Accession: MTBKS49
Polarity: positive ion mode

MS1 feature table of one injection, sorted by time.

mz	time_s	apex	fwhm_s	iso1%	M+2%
356.282	853	6.5e1	11	-	-
398.237	853	3.7e1	12	-	-
443.330	853	3.4e1	23	-	-
647.390	853	3.2e1	10	-	-
144.983	853	2.6e1	10	-	-
273.176	853	2.3e1	6	-	-
713.435	854	2.7e1	3	-	-
631.394	854	6.6e1	14	-	-
574.396	855	4.3e1	7	-	-
754.505	855	2.3e1	6	-	-
660.418	855	5.4e1	7	-	-
753.481	855	3.9e1	7	-	-
647.381	855	3.3e1	6	-	-
655.266	855	2.3e1	5	-	-
635.421	856	5.0e1	6	-	-
251.159	856	2.7e1	12	-	-
181.121	856	2.4e1	10	-	-
781.551	856	5.0e1	8	-	-
395.252	856	3.3e1	9	-	-
264.237	856	3.1e1	17	-	-
737.474	856	3.1e1	17	-	-
688.408	856	2.3e1	5	-	-
356.276	857	5.4e1	4	-	-
243.880	857	1.0e2	15	-	-
383.246	857	9.6e1	5	-	-
206.097	857	2.9e1	8	-	-
167.106	857	2.7e1	13	-	-
673.418	858	4.9e1	12	-	-
338.271	858	2.7e1	5	-	-
618.419	859	6.6e1	4	-	-
655.270	860	5.0e1	8	53	-
223.983	860	3.0e1	20	-	-
356.281	861	3.1e1	3	-	-
184.981	861	7.1e1	6	-	-
399.308	861	2.9e1	4	-	-
712.445	862	6.4e1	24	52	-
801.507	862	2.9e1	12	-	-
244.881	863	2.4e1	5	-	-
184.984	863	6.5e1	7	-	-
660.416	863	3.0e1	3	-	-
753.491	865	4.8e1	7	-	-
391.282	865	4.5e1	12	-	-
140.993	865	4.2e1	5	-	-
653.260	865	3.1e1	6	-	-
754.516	865	2.3e1	6	-	-
613.475	865	3.2e1	3	-	-
390.307	866	3.6e1	9	-	-
758.560	866	2.7e1	6	-	-
738.500	866	2.7e1	12	-	-
649.407	866	2.4e1	6	-	-
328.266	866	2.9e1	6	-	-
139.986	867	4.0e1	9	-	-
639.433	867	3.1e1	3	-	-
177.052	868	8.1e1	58	-	-
608.293	868	2.5e1	6	-	-
639.168	868	2.4e1	3	-	-
736.484	869	5.1e1	20	-	-
781.548	869	4.1e1	11	-	-
500.312	869	2.5e1	2	-	-
638.432	870	6.9e1	16	-	-
753.486	870	4.1e1	11	-	-
367.183	870	3.6e1	12	-	-
607.288	870	5.1e1	15	-	-
800.500	870	4.4e1	12	-	-
450.270	870	3.4e1	3	-	-
223.984	870	3.2e1	4	-	-
263.234	870	3.1e1	7	-	-
186.976	870	2.3e1	5	-	-
733.547	870	2.3e1	9	-	-
712.452	871	5.7e1	5	-	-
139.989	871	3.2e1	6	-	-
284.908	871	3.2e1	16	-	-
613.481	871	2.9e1	5	-	-
607.278	872	5.1e1	4	-	-
140.988	872	4.2e1	2	-	-
186.981	873	3.3e1	14	-	-
115.965	873	5.2e1	5	-	-
715.186	873	2.4e1	13	-	-
505.178	874	8.0e1	26	-	-
784.465	874	6.1e1	7	-	-
257.262	874	3.5e1	7	-	-
242.954	874	3.4e1	10	-	-
382.243	874	3.0e1	8	-	-
655.389	874	2.9e1	7	-	-
472.249	874	2.3e1	3	-	-
732.556	874	4.2e1	15	-	-
317.208	874	2.3e1	8	-	-
184.983	875	6.2e1	50	-	-
245.879	875	3.3e1	5	-	-
139.985	875	2.8e1	9	-	-
633.406	875	7.0e1	7	63	-
584.417	875	4.2e1	6	-	-
785.470	875	3.1e1	3	-	-
752.474	876	5.8e1	4	-	-
656.413	876	5.1e1	11	-	-
507.174	876	4.4e1	18	-	-
140.992	876	4.4e1	7	-	-
391.280	876	3.9e1	14	-	-
557.381	876	2.8e1	5	-	-
229.135	876	2.4e1	6	-	-
